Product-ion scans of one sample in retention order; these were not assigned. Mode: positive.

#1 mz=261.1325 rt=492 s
{171.9219 Th / 3, 202.8980 Th / 16, 238.9149 Th / 14, 259.1247 Th / 8, 261.1318 Th / 100}

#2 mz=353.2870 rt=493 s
{113.0782 Th / 28, 117.0722 Th / 28, 147.0800 Th / 31, 160.1182 Th / 26, 182.1958 Th / 22, 240.9305 Th / 39, 275.8605 Th / 27, 308.1659 Th / 20, 308.8983 Th / 27, 313.3080 Th / 48, 331.3053 Th / 100, 332.3084 Th / 24, 334.3063 Th / 27, 348.8942 Th / 25}

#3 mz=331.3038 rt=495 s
{77.0037 Th / 16, 79.0623 Th / 17, 95.0156 Th / 4, 116.8922 Th / 4, 131.0895 Th / 35, 252.2103 Th / 4, 327.2293 Th / 8, 329.2120 Th / 16, 331.3007 Th / 100}

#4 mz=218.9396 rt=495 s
{104.9563 Th / 5, 177.0784 Th / 23, 181.9565 Th / 27, 189.1188 Th / 29, 200.9265 Th / 100, 200.9575 Th / 25, 203.0931 Th / 34, 213.2689 Th / 5, 218.9409 Th / 20}

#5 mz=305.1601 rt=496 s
{90.9846 Th / 12, 248.7309 Th / 3, 292.0967 Th / 9, 303.0847 Th / 9, 305.1600 Th / 100}

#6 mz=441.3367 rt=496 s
{80.9485 Th / 16, 326.9014 Th / 12, 381.1491 Th / 6, 381.7624 Th / 4, 383.7214 Th / 6, 395.3021 Th / 18, 402.2969 Th / 16, 439.3268 Th / 42, 441.3332 Th / 100}

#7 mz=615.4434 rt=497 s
{91.0847 Th / 5, 125.0219 Th / 7, 179.1088 Th / 6, 257.0972 Th / 5, 369.1422 Th / 5, 402.1072 Th / 6, 429.3463 Th / 6, 473.3438 Th / 31, 515.3534 Th / 34, 516.3563 Th / 7, 523.7612 Th / 6, 583.4276 Th / 7, 612.7782 Th / 7, 615.4422 Th / 100}

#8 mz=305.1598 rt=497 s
{90.9716 Th / 10, 132.8791 Th / 2, 162.9021 Th / 5, 184.8689 Th / 1, 212.9246 Th / 10, 229.9347 Th / 4, 261.1303 Th / 8, 275.9106 Th / 7, 305.1573 Th / 100}

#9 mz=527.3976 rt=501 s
{184.8900 Th / 9, 198.0813 Th / 10, 240.9229 Th / 10, 280.2323 Th / 9, 316.2808 Th / 10, 367.2815 Th / 8, 385.2893 Th / 50, 386.4501 Th / 8, 413.2693 Th / 20, 427.3071 Th / 100, 524.3819 Th / 8, 525.3865 Th / 17, 525.4295 Th / 18, 527.3907 Th / 70}

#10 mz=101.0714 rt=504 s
{101.0697 Th / 100, 101.1959 Th / 25}

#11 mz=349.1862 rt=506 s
{265.1436 Th / 12, 333.1251 Th / 8, 336.8791 Th / 16, 340.6710 Th / 3, 349.1826 Th / 100}

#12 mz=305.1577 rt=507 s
{185.8881 Th / 10, 209.8594 Th / 12, 252.9030 Th / 4, 286.2253 Th / 2, 305.1564 Th / 100}

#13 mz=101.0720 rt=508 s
{100.0748 Th / 17, 101.0703 Th / 100}

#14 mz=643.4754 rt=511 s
{117.0613 Th / 7, 228.2417 Th / 6, 291.2202 Th / 6, 309.2757 Th / 4, 420.8301 Th / 4, 424.7801 Th / 5, 481.5545 Th / 5, 501.3956 Th / 6, 557.3574 Th / 4, 582.7025 Th / 4, 585.7067 Th / 4, 604.8402 Th / 6, 640.4288 Th / 7, 643.4769 Th / 100}

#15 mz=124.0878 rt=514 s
{83.0640 Th / 3, 124.0867 Th / 100}

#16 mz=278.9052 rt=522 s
{82.9456 Th / 76, 166.0880 Th / 100, 196.0633 Th / 38, 202.8697 Th / 45, 216.9327 Th / 13, 233.9760 Th / 53, 245.9000 Th / 69, 273.7531 Th / 13}

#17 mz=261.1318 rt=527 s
{95.0595 Th / 6, 238.9151 Th / 7, 256.8793 Th / 6, 261.1288 Th / 100}

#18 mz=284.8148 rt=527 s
{80.9452 Th / 37, 126.9147 Th / 8, 149.0507 Th / 19, 200.9186 Th / 33, 200.9599 Th / 33, 202.1090 Th / 24, 222.9123 Th / 100, 233.9013 Th / 28, 240.9207 Th / 30, 241.2616 Th / 41, 242.7517 Th / 14, 261.8859 Th / 32, 283.1434 Th / 28}

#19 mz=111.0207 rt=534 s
{100.5079 Th / 100}

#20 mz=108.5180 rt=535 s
{108.0568 Th / 100}

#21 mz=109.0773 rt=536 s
{108.0817 Th / 32, 108.5874 Th / 17, 109.0742 Th / 100, 109.4486 Th / 6}

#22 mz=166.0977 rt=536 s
{109.0743 Th / 24, 124.0884 Th / 20, 166.0953 Th / 100}

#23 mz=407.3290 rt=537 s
{273.8576 Th / 24, 320.7245 Th / 16, 344.8204 Th / 12, 361.7384 Th / 6, 362.9783 Th / 4, 364.0730 Th / 8, 364.4320 Th / 12, 365.0743 Th / 6, 366.8610 Th / 8, 388.9642 Th / 16, 405.3253 Th / 25, 407.3344 Th / 100}

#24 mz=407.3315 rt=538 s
{205.0607 Th / 10, 222.9146 Th / 13, 226.9475 Th / 11, 241.2821 Th / 3, 261.8965 Th / 8, 272.9745 Th / 16, 355.0285 Th / 3, 405.3242 Th / 16, 407.3328 Th / 100}

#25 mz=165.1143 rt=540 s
{109.0548 Th / 20, 124.0849 Th / 19, 149.0815 Th / 16, 165.1163 Th / 100}

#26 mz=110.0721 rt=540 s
{100.0127 Th / 100}

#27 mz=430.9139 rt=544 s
{90.0571 Th / 8, 226.9537 Th / 100, 227.9539 Th / 21, 278.9104 Th / 21, 300.8940 Th / 31, 322.8705 Th / 23, 327.9265 Th / 18, 362.1523 Th / 24, 363.1933 Th / 20, 383.8441 Th / 12, 386.8854 Th / 29, 403.8586 Th / 15, 429.2883 Th / 15, 429.3147 Th / 18}

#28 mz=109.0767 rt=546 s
{109.0759 Th / 100, 109.4365 Th / 5}

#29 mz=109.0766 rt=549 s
{109.0783 Th / 100}

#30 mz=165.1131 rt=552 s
{96.0827 Th / 45, 124.0897 Th / 77, 125.0839 Th / 100, 146.9521 Th / 40, 149.0806 Th / 58}

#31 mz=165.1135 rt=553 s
{124.0865 Th / 56, 132.9012 Th / 6, 145.9994 Th / 6, 149.0689 Th / 16, 165.1173 Th / 100}

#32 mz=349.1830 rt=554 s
{87.6867 Th / 4, 193.2684 Th / 4, 302.8122 Th / 23, 329.0686 Th / 4, 349.1819 Th / 100}

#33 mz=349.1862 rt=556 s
{260.0945 Th / 5, 347.1597 Th / 15, 349.1848 Th / 100}

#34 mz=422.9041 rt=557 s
{158.9585 Th / 25, 222.9026 Th / 43, 223.9099 Th / 18, 240.9149 Th / 23, 241.0017 Th / 41, 282.9815 Th / 17, 288.9490 Th / 20, 296.9624 Th / 20, 300.8872 Th / 33, 308.9052 Th / 100, 320.8576 Th / 33, 342.8473 Th / 30, 355.0288 Th / 18, 360.8515 Th / 27}

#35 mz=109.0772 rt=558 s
{108.5178 Th / 29, 109.0779 Th / 100}

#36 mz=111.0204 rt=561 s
{110.0740 Th / 53, 111.0648 Th / 22, 111.0922 Th / 100}

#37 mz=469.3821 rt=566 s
{139.1404 Th / 11, 287.1892 Th / 29, 288.1958 Th / 30, 332.1541 Th / 36, 344.8130 Th / 24, 358.8307 Th / 34, 402.7974 Th / 27, 415.0045 Th / 8, 422.8241 Th / 39, 438.8144 Th / 37, 440.8157 Th / 19, 440.8489 Th / 11, 467.5722 Th / 44, 469.3821 Th / 100}

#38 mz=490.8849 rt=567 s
{182.9938 Th / 37, 222.9150 Th / 47, 240.9218 Th / 100, 242.9190 Th / 18, 262.8971 Th / 26, 308.8570 Th / 20, 322.8856 Th / 32, 326.9204 Th / 26, 376.8936 Th / 30, 416.8773 Th / 24, 422.9548 Th / 24, 444.7696 Th / 21, 446.8402 Th / 31, 471.4516 Th / 22}

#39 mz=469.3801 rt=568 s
{207.8862 Th / 5, 287.1740 Th / 24, 301.9048 Th / 20, 345.9032 Th / 5, 366.8726 Th / 20, 383.9747 Th / 6, 394.4268 Th / 11, 398.3275 Th / 19, 402.1636 Th / 16, 404.8601 Th / 6, 422.5165 Th / 5, 422.7975 Th / 19, 467.0807 Th / 6, 469.3804 Th / 100}

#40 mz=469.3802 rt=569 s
{163.0692 Th / 22, 174.9868 Th / 10, 222.9038 Th / 10, 287.1811 Th / 27, 334.8549 Th / 13, 402.1357 Th / 15, 407.8952 Th / 4, 422.7859 Th / 13, 424.8149 Th / 13, 445.7017 Th / 2, 469.3779 Th / 100}

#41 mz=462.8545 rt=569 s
{158.9584 Th / 27, 226.9498 Th / 100, 240.9199 Th / 45, 255.0037 Th / 21, 296.8690 Th / 15, 298.8737 Th / 29, 300.8934 Th / 27, 312.3629 Th / 6, 325.1194 Th / 29, 332.9013 Th / 20, 391.9484 Th / 4, 400.8725 Th / 20, 418.8143 Th / 21, 441.1879 Th / 6}

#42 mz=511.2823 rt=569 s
{142.9397 Th / 100, 143.9341 Th / 19, 160.9460 Th / 19, 174.9372 Th / 18, 320.9684 Th / 32, 322.8642 Th / 16, 344.8380 Th / 23, 382.8275 Th / 14, 445.8195 Th / 27, 469.3721 Th / 42, 470.3855 Th / 29, 491.1757 Th / 9, 508.8206 Th / 6, 511.2787 Th / 26}

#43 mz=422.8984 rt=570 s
{170.0296 Th / 25, 216.9229 Th / 19, 217.9501 Th / 21, 222.9090 Th / 49, 240.9185 Th / 100, 260.8934 Th / 28, 263.9052 Th / 25, 273.0058 Th / 31, 308.9075 Th / 66, 330.8906 Th / 20, 348.9104 Th / 24, 355.0373 Th / 21, 358.8559 Th / 23, 376.8958 Th / 47}

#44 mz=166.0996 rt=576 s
{125.0852 Th / 33, 162.9259 Th / 5, 166.1026 Th / 100}

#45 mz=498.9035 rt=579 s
{158.9636 Th / 21, 226.9503 Th / 100, 240.9203 Th / 11, 259.0627 Th / 19, 300.8908 Th / 21, 315.0189 Th / 24, 322.8778 Th / 29, 360.8493 Th / 17, 430.9881 Th / 18, 433.0054 Th / 19, 438.8178 Th / 15, 452.0075 Th / 16, 452.9705 Th / 26, 497.3808 Th / 20}

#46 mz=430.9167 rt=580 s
{158.9649 Th / 13, 198.1181 Th / 3, 213.0154 Th / 16, 226.9487 Th / 100, 227.9569 Th / 12, 229.1092 Th / 14, 300.8884 Th / 16, 330.3649 Th / 3, 340.8807 Th / 12, 365.1378 Th / 8, 368.8719 Th / 20, 383.8639 Th / 10, 429.2547 Th / 20, 429.3688 Th / 11}

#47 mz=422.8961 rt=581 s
{218.9279 Th / 20, 222.9041 Th / 34, 223.9155 Th / 12, 240.9204 Th / 100, 242.9084 Th / 15, 262.8997 Th / 31, 282.8946 Th / 19, 282.9869 Th / 18, 302.9680 Th / 16, 356.8718 Th / 16, 359.2323 Th / 13, 359.8371 Th / 15, 377.8869 Th / 29, 378.8894 Th / 14}

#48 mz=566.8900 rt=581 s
{125.0733 Th / 55, 226.9470 Th / 100, 244.8978 Th / 43, 294.9805 Th / 79, 345.1363 Th / 46, 362.9283 Th / 73, 390.8563 Th / 68, 416.9878 Th / 42, 448.8573 Th / 49, 450.7943 Th / 43, 458.8485 Th / 62, 460.8004 Th / 47, 482.7807 Th / 66, 532.9587 Th / 60}

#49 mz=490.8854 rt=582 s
{216.9208 Th / 34, 222.9108 Th / 72, 226.9520 Th / 33, 240.9187 Th / 87, 244.8842 Th / 28, 258.9250 Th / 28, 262.9043 Th / 36, 278.8054 Th / 28, 284.9401 Th / 28, 308.9035 Th / 100, 310.9396 Th / 28, 322.8669 Th / 26, 417.8745 Th / 26, 445.0617 Th / 36}

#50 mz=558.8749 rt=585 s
{89.0666 Th / 41, 129.9846 Th / 38, 222.9154 Th / 43, 258.0792 Th / 40, 308.9010 Th / 100, 312.8757 Th / 36, 376.8925 Th / 57, 382.8310 Th / 39, 448.7979 Th / 36, 450.8059 Th / 34, 463.7390 Th / 41, 489.0132 Th / 36, 490.9522 Th / 35, 491.0306 Th / 42}

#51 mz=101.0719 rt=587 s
{85.4363 Th / 4, 101.0710 Th / 100}

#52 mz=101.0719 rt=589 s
{101.0708 Th / 100, 101.1292 Th / 10}

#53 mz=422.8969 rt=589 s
{132.9613 Th / 17, 216.9220 Th / 25, 222.9097 Th / 53, 223.9121 Th / 18, 224.8929 Th / 26, 226.9439 Th / 24, 240.9170 Th / 100, 264.9122 Th / 20, 285.8096 Th / 23, 308.9062 Th / 88, 317.8702 Th / 20, 330.8848 Th / 54, 360.8479 Th / 46, 376.8859 Th / 30}

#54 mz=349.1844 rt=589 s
{154.9873 Th / 10, 160.1010 Th / 8, 180.0321 Th / 11, 183.9309 Th / 2, 216.9699 Th / 9, 250.9467 Th / 2, 291.2844 Th / 7, 347.0022 Th / 8, 347.1874 Th / 15, 349.1794 Th / 100}

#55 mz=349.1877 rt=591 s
{184.8855 Th / 13, 215.0298 Th / 10, 237.2972 Th / 3, 243.0358 Th / 11, 286.1432 Th / 11, 322.3028 Th / 7, 349.1844 Th / 100}

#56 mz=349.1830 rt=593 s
{179.1429 Th / 17, 283.8696 Th / 8, 291.1477 Th / 12, 302.9070 Th / 19, 304.9898 Th / 10, 349.1846 Th / 100}

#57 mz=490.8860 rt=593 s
{222.9001 Th / 28, 240.9180 Th / 100, 245.8870 Th / 17, 280.9093 Th / 26, 308.8983 Th / 27, 322.8616 Th / 17, 360.8498 Th / 18, 362.8695 Th / 20, 364.8141 Th / 24, 376.8875 Th / 22, 378.8155 Th / 21, 398.8966 Th / 21, 400.8570 Th / 20, 444.8826 Th / 51}

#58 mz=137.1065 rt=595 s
{80.9480 Th / 22, 137.1070 Th / 100}

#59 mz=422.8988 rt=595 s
{222.9065 Th / 79, 240.9183 Th / 100, 241.9196 Th / 11, 243.9244 Th / 11, 302.2102 Th / 11, 308.9027 Th / 85, 338.8692 Th / 15, 342.8454 Th / 17, 345.1179 Th / 12, 349.8980 Th / 13, 360.8515 Th / 42, 362.8489 Th / 10, 376.9060 Th / 32, 421.0348 Th / 14}

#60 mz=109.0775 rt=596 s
{108.0814 Th / 23, 109.0756 Th / 100, 109.1645 Th / 10}

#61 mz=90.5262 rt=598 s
{79.0175 Th / 69, 80.0137 Th / 9, 83.9249 Th / 9, 88.0225 Th / 100}

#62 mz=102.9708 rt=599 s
{79.0179 Th / 10, 84.9598 Th / 100, 88.0238 Th / 19, 91.0287 Th / 3, 97.0291 Th / 15, 100.0330 Th / 5, 102.9702 Th / 30}

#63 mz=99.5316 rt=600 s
{79.0201 Th / 20, 88.0239 Th / 100, 89.0242 Th / 3, 90.0236 Th / 3, 91.0269 Th / 3, 93.1302 Th / 2, 96.0108 Th / 2, 97.0081 Th / 9, 97.0293 Th / 59}

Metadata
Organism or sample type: Homo sapiens
Acquired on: maXis
Method: C18 reverse phase, ESI positive, maXis
Material: facial skin swab
Extract: ethanol-water 1:1
Clinical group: healthy
Dataset: Shiseido skin samples
